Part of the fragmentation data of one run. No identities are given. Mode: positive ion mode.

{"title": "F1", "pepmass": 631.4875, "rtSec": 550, "peak_list": [[631.4836, 9999], [615.4614, 2286], [615.4991, 2123], [277.2177, 1936], [629.4952, 1598], [337.2710, 1302], [629.4417, 1214], [321.2318, 941], [628.4869, 941], [319.2257, 831], [154.1210, 820], [259.1943, 799], [327.2539, 799], [231.1536, 733], [616.5090, 722], [339.3053, 700], [105.0623, 678], [161.1264, 678]]}

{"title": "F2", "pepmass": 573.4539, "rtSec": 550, "peak_list": [[573.4517, 9999], [297.2392, 2588], [319.2223, 1889], [290.2060, 1662], [339.3000, 1233], [570.4520, 1220], [385.3389, 1113], [263.2320, 1099], [199.1746, 1032], [311.2146, 978], [291.1935, 965], [571.4159, 925], [523.4035, 911], [121.0930, 898], [260.2461, 871], [189.1101, 831], [320.2207, 831], [133.0975, 804]]}

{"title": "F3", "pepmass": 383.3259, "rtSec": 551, "peak_list": [[383.3312, 9999], [247.2416, 1466], [381.1327, 804], [213.1644, 757], [163.1517, 738], [199.1573, 729], [381.2948, 672], [163.1030, 634], [257.2317, 634], [161.0761, 568], [288.2832, 539], [109.1118, 520], [243.1672, 520], [121.1021, 511], [187.1462, 501], [281.1840, 501], [248.2228, 482], [381.1855, 482]]}

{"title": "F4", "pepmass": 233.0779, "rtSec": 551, "peak_list": [[233.0795, 9999], [232.1921, 1860], [232.9597, 1160]]}

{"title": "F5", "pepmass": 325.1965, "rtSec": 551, "peak_list": [[325.1972, 9999], [137.1332, 970], [247.1634, 939], [159.1024, 751], [239.2478, 751], [323.1760, 673], [280.1968, 657], [308.3106, 501], [263.1973, 485], [323.3179, 407]]}

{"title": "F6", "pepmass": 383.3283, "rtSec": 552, "peak_list": [[383.3305, 9999], [247.2325, 423], [163.1178, 387], [381.2283, 387], [312.3264, 334], [107.0891, 330], [105.0689, 325], [287.2693, 325], [338.3326, 320], [175.1089, 298], [193.1968, 258], [328.1462, 258], [157.0948, 254], [163.1443, 240], [135.0945, 231], [137.1013, 231], [215.1497, 227], [312.2776, 227]]}

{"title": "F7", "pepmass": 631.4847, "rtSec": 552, "peak_list": [[629.4816, 9999], [615.5024, 2179], [629.3964, 1818], [277.2147, 1572], [628.4933, 1458], [307.1312, 1364], [339.3000, 1364], [277.0928, 1326], [614.4916, 1307], [197.8965, 1269], [337.2879, 1269], [534.4423, 1231], [286.0498, 1212], [507.4344, 1193], [613.4933, 1137], [163.1519, 1117], [97.0630, 1061], [273.1335, 1061]]}

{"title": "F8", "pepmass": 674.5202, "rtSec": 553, "peak_list": [[585.4316, 9999], [365.1345, 6648], [655.4889, 6586], [335.2180, 6464], [671.4717, 4755], [672.5980, 4511], [235.1871, 4389], [381.1987, 4208], [521.3307, 3842], [245.1280, 3598], [388.2509, 3417], [278.2181, 3293], [280.2526, 3293], [137.0982, 3232], [391.2423, 3232], [184.0708, 3171], [227.1968, 3171], [284.1897, 3171]]}

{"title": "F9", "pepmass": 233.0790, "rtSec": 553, "peak_list": [[233.0755, 9999], [192.1229, 1698]]}

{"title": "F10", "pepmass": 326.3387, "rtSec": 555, "peak_list": [[308.3327, 9999], [326.3417, 7162], [86.0891, 4407], [239.2316, 3389], [207.0644, 2500], [254.9163, 2373], [88.1104, 2203], [307.2892, 1483], [261.2247, 1356], [200.9198, 932], [201.8360, 805], [312.1493, 551]]}

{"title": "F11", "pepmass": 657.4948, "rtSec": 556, "peak_list": [[657.4996, 9999], [655.4776, 2680], [319.2246, 1082], [283.2642, 918], [284.2568, 654], [655.4185, 648], [112.1229, 497], [339.2681, 491], [214.1245, 466], [142.0741, 447], [654.4496, 422], [318.2365, 415], [211.1363, 409], [317.1749, 409], [617.5163, 396], [390.3047, 390], [265.2161, 384], [285.2463, 384]]}

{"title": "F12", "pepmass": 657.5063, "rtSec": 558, "peak_list": [[657.4985, 9999], [655.4961, 2846], [319.2226, 828], [283.2574, 568], [337.2523, 448], [655.4241, 448], [596.4090, 441], [637.5093, 441], [399.2320, 421], [340.1424, 407], [301.2204, 394], [367.2788, 394], [376.2557, 394], [245.1482, 374], [399.2561, 367], [97.0676, 347], [167.1089, 347], [201.1483, 347]]}

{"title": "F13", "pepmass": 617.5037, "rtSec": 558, "peak_list": [[617.5114, 9999], [599.4911, 1560], [323.2955, 1177], [261.2264, 1048], [377.2954, 946], [95.0836, 937], [615.4449, 861], [187.1492, 827], [447.2754, 784], [173.1116, 742], [336.2583, 742], [289.2425, 716], [615.4894, 657], [339.2908, 648], [597.5370, 631], [608.2575, 631], [303.2529, 614], [252.2296, 588]]}

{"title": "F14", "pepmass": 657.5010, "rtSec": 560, "peak_list": [[657.4915, 9999], [655.4962, 9345], [239.1758, 1356], [317.2227, 1160], [292.1230, 1078], [193.0952, 1062], [263.1993, 980], [371.2410, 964], [437.3645, 915], [332.1960, 898], [377.2734, 898], [321.2250, 882], [655.4121, 850], [213.1512, 833], [317.1283, 817], [635.3950, 817], [341.2028, 784], [375.2562, 751]]}

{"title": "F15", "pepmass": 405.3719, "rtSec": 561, "peak_list": [[405.3705, 9999], [153.0862, 2751], [255.2175, 2098], [335.3240, 1853], [93.0705, 1634], [175.1498, 1499], [403.3995, 1280], [163.0202, 1254], [181.1194, 1144], [292.3035, 1144], [163.0825, 1063], [223.1790, 1008], [124.1291, 981], [207.1105, 926], [263.1021, 926], [195.1222, 872], [199.1212, 790], [388.2584, 545]]}

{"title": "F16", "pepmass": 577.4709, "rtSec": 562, "peak_list": [[277.2101, 9999], [295.2212, 9189], [265.2552, 5600], [296.2589, 5024], [189.0922, 3957], [575.4455, 3957], [574.4565, 3518], [279.2331, 3471], [161.1314, 3032], [189.1150, 2800], [195.1407, 2407], [83.0755, 2384], [107.0427, 2291], [99.0800, 2245], [179.1385, 2153], [177.1148, 2130], [297.2750, 2130], [278.2034, 2084]]}

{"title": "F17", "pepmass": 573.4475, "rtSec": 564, "peak_list": [[189.1129, 9999], [171.1030, 7520], [277.2188, 6745], [173.1172, 6666], [123.1143, 5735], [257.2354, 5735], [337.1103, 5659], [231.2205, 5195], [265.2504, 5195], [259.2093, 4960], [277.1955, 4883], [180.1154, 4807], [171.0685, 4340], [365.1340, 4185], [105.0608, 4108], [161.0985, 4108], [195.1399, 4108], [325.3160, 4108]]}

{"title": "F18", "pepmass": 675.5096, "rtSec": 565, "peak_list": [[675.5076, 9999], [365.1396, 6694], [283.2686, 3252], [337.0932, 2815], [559.3979, 1817], [211.0560, 1714], [673.4659, 1451], [536.3846, 1380], [284.2662, 1328], [157.0750, 1311], [283.2375, 1294], [337.1288, 1224], [423.3300, 1153], [393.2370, 1136], [612.3370, 1102], [272.2221, 1084], [278.2238, 1066], [335.2023, 1066]]}

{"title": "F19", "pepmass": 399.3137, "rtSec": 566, "peak_list": [[399.3078, 9999], [397.3408, 6606], [397.3899, 2346], [397.1499, 1913], [309.3237, 1697], [203.1472, 1588], [239.2307, 1588], [185.1293, 1516], [203.0184, 1372], [338.3312, 1372], [397.2736, 1191], [338.3026, 1155], [111.8847, 1083], [397.4264, 975], [382.1863, 686]]}

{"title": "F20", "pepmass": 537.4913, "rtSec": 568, "peak_list": [[537.4857, 9999], [518.4887, 3621], [111.1214, 2965], [165.1322, 2792], [262.2508, 2689], [262.3262, 2656], [264.2570, 2586], [219.2138, 2241], [478.3745, 1965], [123.1209, 1897], [233.1732, 1897], [133.1075, 1862], [175.1424, 1827], [107.0724, 1793], [264.2914, 1724], [252.1437, 1690], [300.3052, 1690], [148.1108, 1655]]}

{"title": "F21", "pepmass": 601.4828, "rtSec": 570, "peak_list": [[601.4786, 9999], [319.2220, 3073], [599.4694, 2063], [599.4313, 1415], [365.1506, 923], [320.2332, 704], [505.2992, 486], [521.4375, 455], [324.2964, 424], [175.1052, 368], [175.1351, 368], [281.2325, 349], [339.2332, 349], [445.2726, 343], [501.3707, 343], [320.1762, 337], [101.0922, 324], [173.1271, 324]]}

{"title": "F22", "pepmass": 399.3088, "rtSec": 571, "peak_list": [[399.3083, 9999], [397.3386, 6484], [199.0785, 3288], [111.1209, 2693], [199.0426, 2329], [299.1697, 2009], [397.1703, 1872], [397.3829, 1826], [397.2312, 1598], [337.0733, 1506], [337.0314, 1369]]}

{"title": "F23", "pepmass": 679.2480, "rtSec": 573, "peak_list": [[365.1332, 9999], [337.1060, 3027], [366.1429, 2218], [677.4857, 2125], [283.2589, 2032], [676.5893, 1581], [284.2708, 1500], [560.4378, 1022], [201.1601, 996], [95.0467, 929], [161.0995, 863], [677.5580, 837], [191.1169, 823], [366.1037, 796], [587.4290, 770], [338.1470, 717], [126.0877, 704], [337.0293, 704]]}

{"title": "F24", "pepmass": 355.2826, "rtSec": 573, "peak_list": [[353.3549, 9999], [353.2640, 9516], [275.2022, 7743], [339.2613, 7260], [353.1797, 4193], [337.2738, 3871]]}

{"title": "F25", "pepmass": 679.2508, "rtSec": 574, "peak_list": [[365.1338, 9999], [337.1045, 5815], [366.1365, 2037], [677.5484, 1291], [676.5082, 1122], [677.6212, 1114], [283.2527, 962], [677.4962, 641], [637.3574, 569], [601.4156, 537], [173.1296, 521], [506.3979, 521], [366.3214, 505], [284.2791, 489], [338.0794, 473], [217.1061, 457], [267.1707, 457], [506.4522, 457]]}

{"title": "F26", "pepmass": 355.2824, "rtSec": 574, "peak_list": [[355.2811, 9999], [184.9971, 1938], [95.0380, 1911], [174.9560, 1576], [181.0385, 1240], [338.3322, 904], [335.2418, 543]]}

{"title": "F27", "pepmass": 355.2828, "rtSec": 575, "peak_list": [[355.2853, 9999], [259.1621, 1499], [292.2089, 1335], [157.0970, 1035], [259.1316, 1035], [222.0499, 872], [317.2849, 735], [352.8089, 545]]}

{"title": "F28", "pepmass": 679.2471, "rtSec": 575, "peak_list": [[365.1338, 9999], [337.1021, 4279], [366.1293, 2976], [676.5276, 1352], [365.0886, 865], [283.2713, 856], [677.5419, 798], [339.2861, 788], [125.1017, 778], [676.6104, 768], [338.1007, 729], [153.0917, 710], [351.2211, 662], [601.5661, 662], [520.3746, 622], [284.2670, 603], [117.0897, 593], [227.1380, 584]]}

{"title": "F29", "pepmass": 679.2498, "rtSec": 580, "peak_list": [[365.1333, 9999], [337.0960, 4001], [338.1204, 1706], [366.1335, 1706], [677.5221, 1568], [676.5586, 1129], [676.5963, 1054], [535.2657, 1029], [283.2722, 1016], [284.2760, 1016], [263.7497, 953], [283.2488, 953], [399.2561, 865], [265.2633, 778], [362.1924, 765], [247.2406, 715], [264.2101, 715], [339.2914, 715]]}

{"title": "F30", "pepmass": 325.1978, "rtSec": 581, "peak_list": [[216.8992, 9999], [279.9131, 8636], [299.0191, 6666], [269.1409, 6514], [245.0408, 5151], [223.1357, 3788], [323.1758, 2121]]}

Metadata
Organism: Homo sapiens
MS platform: maXis
Clinical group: deceased
Treatment: decomposition of donor body outdoors
Method: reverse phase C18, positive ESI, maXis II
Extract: 80% methanol
Material: skin swab
Project: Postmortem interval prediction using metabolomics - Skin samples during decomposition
